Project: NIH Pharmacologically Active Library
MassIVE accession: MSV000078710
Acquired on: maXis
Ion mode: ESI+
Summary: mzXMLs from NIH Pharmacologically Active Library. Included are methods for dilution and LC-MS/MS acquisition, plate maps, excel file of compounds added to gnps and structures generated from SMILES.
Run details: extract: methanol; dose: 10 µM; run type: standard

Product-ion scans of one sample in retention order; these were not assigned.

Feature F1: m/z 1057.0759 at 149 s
136.0716 100
944.9742 62
943.9676 44
141.0509 40
114.1008 32
847.6878 32
904.7097 30
189.0506 28
711.1443 27
727.4409 24
411.0071 22
754.6711 18
750.1616 18
926.5107 17
976.7983 17
977.9557 17
966.6605 16
1006.9354 16

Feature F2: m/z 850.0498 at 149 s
807.9976 100
808.9829 34
319.9564 21
434.6603 19
543.9545 17
236.9587 17
254.3154 16
224.9964 15
602.1893 15
183.9489 14
225.9288 13
125.9929 13
133.9818 13
177.9891 13
636.9991 13
320.9326 13
109.0284 12
371.1754 12

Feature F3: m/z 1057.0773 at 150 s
943.9883 100
944.9896 30
101.0560 28
139.0370 28
215.0216 25
941.1807 25
411.9477 24
115.1108 23
355.0538 23
677.9852 22
305.9055 22
754.4031 21
652.5089 20
705.6773 19
815.7632 19
789.5997 17
1039.9550 17
921.9966 16

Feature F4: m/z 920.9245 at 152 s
789.9871 100
677.9788 75
565.9611 28
790.9936 21
657.9719 19
678.9726 18
453.9516 18
545.9529 18
433.9445 17
563.9679 17
249.9331 14
319.9354 14
321.9252 14
566.9435 14
543.9542 13
454.9366 11
238.9525 11
341.9331 10

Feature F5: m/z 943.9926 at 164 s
943.9891 100
657.9759 31
395.4807 26
413.9257 22
245.9396 21
539.9716 21
517.0129 20
534.6797 18
847.1667 18
244.9792 17
776.8503 16
569.7203 16
257.7422 15
507.7547 15
564.8471 15
389.8880 15
557.8492 15
922.0275 15

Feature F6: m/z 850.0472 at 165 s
808.0073 100
809.0121 26
676.8253 17
429.9430 16
231.0554 15
619.8413 15
655.9818 15
543.9424 15
806.9537 14
529.7942 14
230.9374 13
312.0139 13
289.9294 13
431.9634 13
502.9896 13
471.9648 12
227.9257 12
564.9512 12

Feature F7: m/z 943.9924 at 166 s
943.9976 100
395.4844 29
424.4796 26
498.4998 22
507.4988 22
670.8214 20
817.0030 20
451.4802 19
657.4600 17
432.3604 17
619.7914 15
279.1560 15
649.8779 15
702.9148 15
747.9662 15
500.4838 15
639.9360 14
689.7480 14

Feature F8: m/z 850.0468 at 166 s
807.9985 100
543.9702 23
101.9985 20
806.8401 19
328.9727 18
675.8362 17
226.9471 17
808.9943 17
675.9462 16
256.9597 15
598.7897 15
826.4053 15
339.9283 15
460.9986 15
236.9464 14
563.9540 14
194.0390 13
401.9504 13

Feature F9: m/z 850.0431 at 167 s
808.0007 100
808.0923 22
807.8181 22
696.0107 21
354.9673 20
412.9169 20
543.9743 19
153.0139 18
293.1712 17
212.9950 17
471.9512 17
175.9845 16
254.9726 16
276.9688 16
359.9457 16
595.6813 16
648.1131 16
552.0206 16

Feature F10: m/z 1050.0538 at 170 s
129.0515 100
114.1050 53
738.8163 30
943.9542 29
130.1574 28
61.0360 28
638.7428 28
649.3904 28
894.0306 25
500.9065 24
944.0214 24
979.6174 22
1011.9237 22
1005.9431 21
365.0081 20
863.7913 20
602.7700 19
542.7586 18

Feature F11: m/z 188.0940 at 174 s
119.0612 100
144.0559 87
146.0724 34
188.0924 17
145.0589 9
120.0647 7
92.0528 6
147.0766 5
118.0541 4
118.9865 3
120.0861 3
145.9382 3
90.9709 3
91.9969 3
119.9176 3
49.0001 3
143.9995 3
94.0683 3

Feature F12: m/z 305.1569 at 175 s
235.1263 100
236.1337 95
263.1178 49
305.1562 49
264.3016 37
145.0979 32
195.0967 31
175.9740 28
220.0942 26
221.0965 24
303.1547 24
141.0224 22
69.0782 22
144.9133 19
122.1356 7
236.1688 7
195.9107 3

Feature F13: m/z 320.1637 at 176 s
120.0588 100
123.1189 34
171.0975 33
94.0219 33
121.0645 33
108.0517 31
107.0465 28
122.0555 26
102.0870 25
262.0591 25
124.1321 25
55.9679 24
260.0508 19
212.9079 18
306.0377 18
315.8857 18
192.9481 16

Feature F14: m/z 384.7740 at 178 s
102.0923 100
138.9736 40
143.0885 40
171.0999 38
311.2650 37
202.1057 35
176.8886 31
287.0589 30
199.0782 28
118.0807 26
254.0898 26
302.2022 25
295.1988 24
305.1955 24
313.2064 24
332.2439 24
158.9295 23
300.9994 22

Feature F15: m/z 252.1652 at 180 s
102.0950 100
123.1192 83
202.1182 69
168.9254 59
120.0590 57
95.0884 56
124.1233 54
129.1151 54
100.0461 52
141.1289 51
142.8293 49
145.0476 47
187.9821 41
238.2165 5

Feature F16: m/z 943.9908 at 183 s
452.9190 100
890.8262 90
135.0043 87
237.0751 80
425.0045 80
919.6832 80
395.4644 75
433.8306 74
415.7617 71
416.4763 69
574.9527 64
902.0233 64
226.9530 62
329.2409 61
140.1422 59
565.9541 59
287.1973 57
658.8486 57

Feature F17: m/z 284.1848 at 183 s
145.0485 100
202.1073 93
123.1167 43
146.0392 20
254.1470 18
126.0563 18
143.0911 17
203.1186 16
118.0656 16
124.1242 16
159.0801 16
130.8851 15
228.1271 15
204.1112 15
102.0924 14
108.0766 14
158.9296 14
226.0963 14

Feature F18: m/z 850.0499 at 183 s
807.9929 100
202.1052 30
768.4666 15
730.4605 12
228.1149 11
432.9646 11
528.3196 11
205.0677 11
99.8968 11
487.9928 11
158.9697 10
423.3116 10
675.9781 10
432.8197 10
431.9507 9
96.0320 9
114.1008 9
329.2361 9

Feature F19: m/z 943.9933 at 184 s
943.9891 100
498.5023 26
156.0099 22
451.9868 22
364.9741 19
451.5012 19
304.9315 19
308.8611 19
554.3521 17
354.9037 16
507.4718 16
513.0827 16
769.9915 16
694.7908 14
754.8512 14
790.0302 14
581.2072 14
658.1336 13

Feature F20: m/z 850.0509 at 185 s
807.9934 100
485.2720 32
116.0329 29
695.9822 27
203.1115 25
228.0848 24
132.0170 23
303.9349 23
563.9821 22
294.8777 22
299.9128 21
808.9871 21
352.9454 21
583.9742 21
320.9253 20
377.9469 20
328.2330 20
169.9928 19

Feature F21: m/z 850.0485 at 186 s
807.9974 100
675.9847 38
471.9469 27
801.6976 26
774.9865 25
810.0161 25
152.1338 25
239.0465 24
131.9575 23
584.9557 22
722.8846 22
202.2359 20
657.9700 20
695.9820 20
809.0687 20
451.9706 20
471.9815 20
676.9673 20

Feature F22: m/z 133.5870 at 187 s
115.0555 100
131.0586 60
103.0555 39
91.0413 36
104.0490 35
105.0682 35
109.0402 35
127.0540 30
131.0733 26
117.0459 25
132.0717 25
119.0614 23
114.0423 22
80.0744 20
97.9962 20
95.1330 19
128.0475 19
130.0644 19

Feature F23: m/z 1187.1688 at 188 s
266.1651 100
267.1691 24
195.0914 14
209.1046 5
268.1684 5
124.1609 3
196.0896 3
174.9669 3
584.0078 3
242.8000 3
246.1360 3
223.1155 3
446.7264 3
1036.8887 3
266.0550 2
185.1655 2
235.1115 2
109.0034 2

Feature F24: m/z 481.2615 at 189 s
481.2617 100
267.1598 16
143.0814 12
445.2257 12
180.0313 12
209.0686 11
427.7332 11
369.2755 10
195.0943 9
314.9701 9
263.1153 9
266.1547 9
367.0034 8
311.0228 8
313.8690 8
316.3739 7
181.0877 7
415.8183 7

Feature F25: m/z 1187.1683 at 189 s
266.1646 100
267.1685 23
195.0934 13
209.1043 6
149.0490 4
125.1631 3
268.1742 3
95.1058 3
178.8955 3
113.0402 3
899.8721 3
907.8185 3
144.1643 3
266.0678 3
269.1806 3
191.8410 3
197.0949 2
107.9689 2

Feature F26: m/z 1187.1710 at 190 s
266.1639 100
267.1697 27
195.0917 12
217.8441 9
275.7214 9
264.1481 8
266.2075 8
268.1703 7
928.2313 7
178.0766 7
301.1445 7
575.8453 7
813.7856 7
330.2335 6
468.9422 6
196.0909 6
251.9149 6
158.0650 6

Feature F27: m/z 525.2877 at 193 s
525.2838 100
309.0956 44
202.0946 41
238.2534 41
336.9114 36
349.1385 36
374.0915 35
507.8218 34
288.8391 33
517.5333 32
95.0845 30
517.9726 28
240.0540 27
120.0550 27
190.9216 25
223.0690 23
325.2614 23
359.2742 23

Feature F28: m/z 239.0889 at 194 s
185.0797 100
141.0473 46
168.0576 44
198.0910 34
186.0700 26
164.8960 23
150.0884 22
66.0826 22
222.1263 21
101.9664 20
157.0483 20
155.8335 19
178.0740 17
142.0477 17
189.0751 16
126.8388 16
197.0918 16
131.0628 16

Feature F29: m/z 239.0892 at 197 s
185.0816 100
141.0455 57
168.0560 43
186.0875 30
187.0653 25
186.0694 20
210.1146 20
180.0901 19
126.9845 17
211.0938 17
131.0650 16
163.0737 16
135.0644 16
169.0909 16
106.0768 15
208.1028 15
159.0525 14
168.9278 14

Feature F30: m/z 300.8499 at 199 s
123.1185 100
102.0910 92
145.0505 90
120.0596 68
121.1039 67
143.0933 58
88.0877 55
202.1130 53
115.0412 51
216.8875 50
47.9897 48
125.9928 47
168.9227 47
216.1202 47
146.0680 40
95.0650 39
280.1344 39
186.0304 37

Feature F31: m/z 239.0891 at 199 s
185.0844 100
168.0575 36
186.0599 26
134.9464 20
170.9438 18
141.0342 17
152.9326 16
184.8704 16
172.9482 16
134.9719 14
123.9813 13
198.0854 13
199.1063 13
195.0799 11
166.0789 11
186.0820 11
115.0424 8
142.0738 8

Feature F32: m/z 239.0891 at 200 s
185.0808 100
168.0540 41
114.0336 35
199.1036 19
168.0804 19
192.8514 18
141.0442 17
130.9284 15
113.9648 15
115.9665 15
198.0938 14
142.0430 13
186.0658 13
187.0635 13
143.9780 12
180.9165 10
68.9344 9
203.2391 6

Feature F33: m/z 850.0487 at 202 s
807.9979 100
655.9909 24
808.9965 23
680.5788 19
770.2070 19
227.0340 17
65.0319 16
231.0734 16
675.9721 16
319.9276 15
429.9633 15
233.9809 14
551.1187 14
461.1139 14
501.6643 14
523.9689 14
375.9646 13
175.9872 12

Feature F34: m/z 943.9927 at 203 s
943.9923 100
442.4836 40
657.9599 36
451.4813 33
397.8070 31
465.1443 31
776.2227 31
908.5681 29
534.1685 29
887.7575 29
574.8667 27
578.4226 27
520.1079 26
732.4575 26
623.0856 25
441.9897 24
661.2877 23
548.7988 21

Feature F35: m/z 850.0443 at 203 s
807.9991 100
809.0153 24
694.0108 22
675.9730 21
561.9741 20
128.9545 19
452.9507 19
523.9551 19
599.1353 19
471.9601 18
655.9550 18
697.0063 18
807.7220 17
302.9814 17
354.4088 16
319.9206 16
521.4115 15
720.2970 15

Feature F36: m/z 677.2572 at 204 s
388.1005 100
390.1179 40
220.1002 30
235.1191 26
315.1468 25
356.3336 24
371.1144 24
426.7542 23
318.1182 22
508.3643 21
173.0084 20
391.1226 20
546.8236 20
245.1378 19
317.0966 19
340.6735 19
348.9260 19
370.0946 19

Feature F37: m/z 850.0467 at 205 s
807.9974 100
563.9717 40
809.0025 33
675.9854 31
431.9299 28
543.9718 27
271.9405 25
674.7136 23
807.7729 22
584.0078 21
171.9994 21
564.9742 19
238.9450 18
324.9239 18
388.9725 18
530.7607 18
563.6787 18
472.8467 18

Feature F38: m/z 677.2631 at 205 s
235.1259 100
388.1090 87
371.1001 58
317.0629 52
370.0831 36
390.1151 34
255.9620 31
337.8947 31
287.0557 29
372.0995 28
391.1108 28
677.2728 28
326.0406 27
287.9770 25
397.8944 25
417.8217 24
598.8771 23
327.0605 22

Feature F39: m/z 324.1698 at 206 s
209.1030 100
114.0009 36
202.1030 36
197.1342 35
172.0438 33
184.9652 33
161.1276 31
251.1098 31
237.0781 31
249.1428 31
241.0695 29
203.0463 28
264.1140 26
139.1473 25
176.1087 25
313.2101 25
161.0796 24
167.9154 22

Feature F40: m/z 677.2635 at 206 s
390.1063 100
388.1053 91
677.2631 88
370.0969 79
235.1218 73
319.0775 60
236.1248 50
372.0935 49
535.0660 40
263.1251 36
328.0615 36
205.1076 36
101.8862 35
135.0043 35
261.0436 35
216.1291 34
187.0989 33
278.2455 33

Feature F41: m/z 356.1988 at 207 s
209.1078 100
279.1093 46
210.1085 43
210.1434 31
277.1344 27
92.0580 26
241.1652 25
93.0499 25
207.9822 24
143.0886 23
68.0794 22
119.0820 21
131.0309 21
284.1763 20
152.9868 20
280.1177 18
245.1409 17
238.1027 17

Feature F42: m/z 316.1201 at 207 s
274.0211 100
167.0755 73
274.0945 38
142.0667 35
257.9208 33
109.0827 30
105.0359 29
132.0535 29
81.0803 28
100.0719 28
118.0634 28
195.1166 28
313.2910 28
168.9640 27
154.0694 27
216.1209 27
181.0851 23
255.0235 23

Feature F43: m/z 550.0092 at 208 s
308.1754 100
309.1789 45
236.1254 16
235.1215 14
246.9610 12
113.0169 12
263.1169 11
226.9769 11
295.0450 11
295.1921 11
98.8947 10
115.9658 10
360.9168 10
78.0886 10
108.0993 10
186.1363 10
263.1960 9
341.9347 9

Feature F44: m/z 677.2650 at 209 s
388.1065 100
677.2679 69
390.1000 53
370.0926 47
235.1212 38
389.1100 35
372.0995 27
236.1247 24
326.0612 19
327.0612 19
317.0713 17
391.1099 13
329.0681 13
235.2522 12
371.1008 12
328.0722 12
274.9355 11
279.1760 11

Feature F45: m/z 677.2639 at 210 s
677.2648 100
388.1059 99
390.1053 98
370.0963 88
235.1242 77
372.1004 50
317.0672 32
315.0509 31
389.1087 29
391.1092 22
598.7946 19
449.1741 18
325.8180 18
126.0711 17
363.2462 17
388.9883 17
377.3089 16
350.0573 16

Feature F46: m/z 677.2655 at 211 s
388.1105 100
390.1012 44
677.2602 27
370.0972 25
235.1237 23
322.3494 17
338.8684 17
476.8280 17
176.8595 16
413.0146 16
278.1738 16
175.9845 15
296.7740 15
372.1065 15
391.1040 15
352.8779 14
161.0240 14
319.0710 13

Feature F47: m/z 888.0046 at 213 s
107.9586 100
459.1497 92
465.0668 92
143.1385 90
440.2101 87
269.1446 85
478.9033 85
558.9818 81
421.2500 73
584.8351 73
431.7849 71
688.6815 71
765.3809 69
622.9909 67
558.7654 63
666.0918 63
716.0031 62
626.9515 60

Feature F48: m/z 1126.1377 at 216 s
205.1293 100
436.3047 27
178.1262 25
715.9339 24
321.0071 23
205.0636 22
445.8517 21
180.1195 20
605.7790 20
628.8268 20
944.0234 20
784.7632 19
543.0183 19
185.0328 18
133.9909 18
239.1665 18
487.1136 17
522.0751 17

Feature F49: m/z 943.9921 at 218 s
943.9905 100
654.9921 46
438.8488 33
563.9293 31
442.4860 30
451.9962 30
770.9805 30
469.1537 30
754.1022 30
161.0190 29
204.9851 29
793.0764 29
535.6002 28
547.8155 28
618.4095 27
679.0012 27
347.0511 26
421.2380 26

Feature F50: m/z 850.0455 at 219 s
807.9980 100
451.9608 33
663.2085 31
563.9672 29
543.9747 27
279.8315 25
808.9580 25
596.8284 23
361.3670 22
165.0111 22
436.9204 22
431.9424 21
807.9195 21
438.8154 21
246.0049 20
360.0289 20
806.5969 20
412.8449 20

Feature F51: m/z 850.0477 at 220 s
808.0039 100
675.9747 56
809.0129 27
584.7248 20
201.9558 20
809.1028 20
676.3742 18
602.1255 17
245.9435 17
475.8074 17
647.8346 17
676.0999 17
453.1690 17
471.9816 17
183.9488 16
470.9314 16
175.9899 16
298.2778 16

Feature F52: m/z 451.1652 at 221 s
291.0467 100
222.0493 44
292.0434 40
264.1075 35
323.2220 34
234.9378 33
265.0301 31
141.0697 31
236.0668 31
293.0570 30
143.1075 29
193.9807 29
303.1858 28
144.9253 28
153.1050 27
98.0810 26
221.0402 26
240.9984 26

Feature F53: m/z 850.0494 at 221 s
808.0039 100
675.9679 53
563.9617 38
667.8864 32
236.0466 29
239.9584 29
311.9575 29
745.3558 29
743.8188 28
532.9459 27
611.8741 26
716.9521 25
175.9847 25
744.0143 25
810.0195 25
320.9362 24
366.1235 24
576.8348 24

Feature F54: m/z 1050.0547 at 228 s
129.0536 100
159.0676 33
114.1050 28
834.9636 28
742.6680 27
777.0602 23
469.0027 23
872.1826 23
130.1575 22
685.4733 21
920.3834 21
253.9598 19
260.9439 19
300.9512 19
454.7719 19
707.9047 18
615.6458 17
818.7330 17

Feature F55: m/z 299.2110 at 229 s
198.1302 100
212.1405 93
299.2090 65
185.1193 61
199.1268 54
173.0735 43
169.0805 42
183.1103 38
196.1071 38
184.1104 36
254.1850 35
158.0473 34
209.1061 34
112.8625 33
213.1534 32
223.0926 32
171.0974 32
240.1772 32

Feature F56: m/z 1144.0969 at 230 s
223.0916 100
943.9949 23
93.9563 18
136.0283 17
731.9186 16
224.0971 15
576.7960 15
644.7529 15
225.0977 14
420.1315 14
619.7166 14
682.1006 14
205.0277 14
738.7947 14
223.8125 13
275.1664 13
225.1455 12
720.1899 12

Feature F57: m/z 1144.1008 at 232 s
223.0939 100
943.9744 26
399.1577 25
224.1045 21
642.0468 21
524.1827 20
641.1444 19
297.2336 18
289.0418 18
713.8531 18
224.1342 17
295.1578 17
225.1096 17
752.3320 16
1007.2439 16
161.0138 15
259.1945 15
318.1358 15

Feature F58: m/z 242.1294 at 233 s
186.0658 100
114.0339 65
169.0597 65
154.0644 58
101.9462 51
185.0789 49
129.0675 48
106.9106 45
141.0484 45
108.0907 44
191.0286 44
123.1207 43
131.0591 43
233.0379 43
240.1709 41
187.0743 40
237.0780 38
209.0830 36

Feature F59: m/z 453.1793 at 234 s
221.0456 100
305.0638 77
265.0245 74
305.9052 55
390.1450 54
236.0665 52
143.1231 47
303.0509 47
272.0705 46
183.0132 46
362.1222 46
136.0863 43
295.0415 42
111.0934 41
209.0858 41
437.1906 41
100.9939 40
266.0256 40

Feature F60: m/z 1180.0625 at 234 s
259.0583 100
537.0240 27
259.1240 26
261.1431 26
943.9927 24
883.6522 23
260.0625 23
277.0693 23
945.0183 23
546.2417 22
935.7350 22
711.2179 21
263.0604 21
1174.8955 21
515.2487 20
662.8134 19
738.5133 19
1110.5684 19

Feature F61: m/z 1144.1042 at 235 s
223.0933 100
943.9881 35
944.9897 21
172.1481 14
225.0964 13
291.1605 13
795.8359 13
397.1838 13
845.3821 12
722.0177 11
844.2078 11
640.8672 11
791.6752 11
162.0205 10
325.8213 10
218.9323 10
576.9585 10
631.6698 10

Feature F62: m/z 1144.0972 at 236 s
223.0931 100
224.0998 29
943.9895 24
361.2495 12
147.9963 11
221.0786 11
815.6772 9
192.9508 9
1109.6125 9
944.9797 9
133.9840 8
205.1445 8
433.9506 8
944.9205 8
763.7463 8
225.0909 8
453.2026 7
47.9566 7

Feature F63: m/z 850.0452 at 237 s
808.0070 100
675.9814 42
809.0120 29
655.9650 28
392.2175 24
563.9723 24
496.0894 23
386.9103 20
329.0374 19
404.0917 19
808.2874 19
319.9633 18
680.8275 18
344.9370 17
589.7211 17
639.1150 17
543.9601 16
807.9026 16

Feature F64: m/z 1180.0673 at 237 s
259.0589 100
943.9799 29
944.9852 25
902.6565 16
260.0658 15
1162.0099 15
641.7694 15
911.1557 14
334.1439 13
278.0728 13
655.9445 13
167.0524 13
664.4593 13
277.0482 12
887.0693 12
1071.6226 11
397.1521 11
156.9883 10

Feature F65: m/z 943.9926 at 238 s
944.0043 100
498.4861 69
649.7454 64
620.9608 58
922.0139 56
267.1565 55
196.2101 49
813.8422 49
161.0290 48
346.9841 48
492.9469 47
759.2372 47
347.2734 45
727.4722 45
854.6491 45
939.8370 43
557.0823 42
870.4197 42

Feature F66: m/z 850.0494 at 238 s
807.9892 100
523.9412 37
675.9709 33
809.0014 29
790.9306 27
325.9865 25
543.9576 23
635.9741 22
782.4175 21
563.9714 20
133.9863 19
574.0221 19
430.9622 19
586.8633 19
637.5963 19
651.9694 19
698.9673 18
139.9796 18

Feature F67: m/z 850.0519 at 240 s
807.9962 100
675.9771 68
809.0068 36
300.9406 33
522.7800 30
794.4944 30
294.1191 27
810.6485 27
500.8127 25
563.9698 25
267.0263 25
212.9078 24
263.9423 24
329.9730 24
495.9474 24
702.8138 23
155.9899 22
420.9885 22

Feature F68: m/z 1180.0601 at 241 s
259.0578 100
944.0074 28
216.0704 17
407.9337 14
674.0516 14
156.9509 13
301.2031 13
709.4673 13
920.0266 13
937.4222 13
138.0343 13
260.1310 13
905.8644 12
879.6690 12
541.1600 11
945.9952 11
260.0668 11
811.7484 11

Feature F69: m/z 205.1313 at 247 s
106.0651 100
149.1237 38
120.0527 32
136.9422 32
197.0307 28
134.9811 23

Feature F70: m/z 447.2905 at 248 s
447.2922 100
149.0150 42
276.9224 35
196.1043 32
342.2071 32
141.0957 31
225.2471 27
257.8889 26
287.1872 25
305.0740 25
275.1764 24
312.1401 24
255.1665 22
193.0725 22
433.7145 19
445.2763 17
286.7994 12

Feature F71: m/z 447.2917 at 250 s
447.2910 100
255.0806 24
120.0592 22
103.0949 19
229.1139 19
368.7250 19
216.0880 18
433.1716 18
137.1122 17
376.9839 17
393.8353 17
143.9827 16
305.0563 16
149.0150 16
242.0005 16
123.1119 15
145.0499 15
236.0525 14

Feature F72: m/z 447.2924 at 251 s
221.0426 100
305.0555 81
447.2923 74
272.0815 56
143.1147 41
147.1138 39
100.0739 39
202.1142 38
331.9864 34
147.0197 31
152.0478 31
289.0273 31
265.0368 30
291.0432 30
112.9196 29
314.1688 29
222.0441 28
235.0597 28

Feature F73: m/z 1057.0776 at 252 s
943.9850 100
646.9886 46
624.3828 45
132.9768 39
519.3818 38
136.0933 36
537.9747 36
773.3915 36
599.8271 35
672.8277 34
442.0272 33
473.8122 33
802.9095 33
906.3918 33
483.9034 32
203.0263 31
530.7834 31
740.7219 31

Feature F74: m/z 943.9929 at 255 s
943.9893 100
860.9332 18
867.3047 17
480.4945 16
231.0672 15
395.9671 14
368.9506 14
221.0727 14
396.9103 14
341.2357 13
542.0309 13
789.9963 12
403.9318 12
795.6396 12
363.2080 11
487.1971 11
582.2486 11
923.8221 11
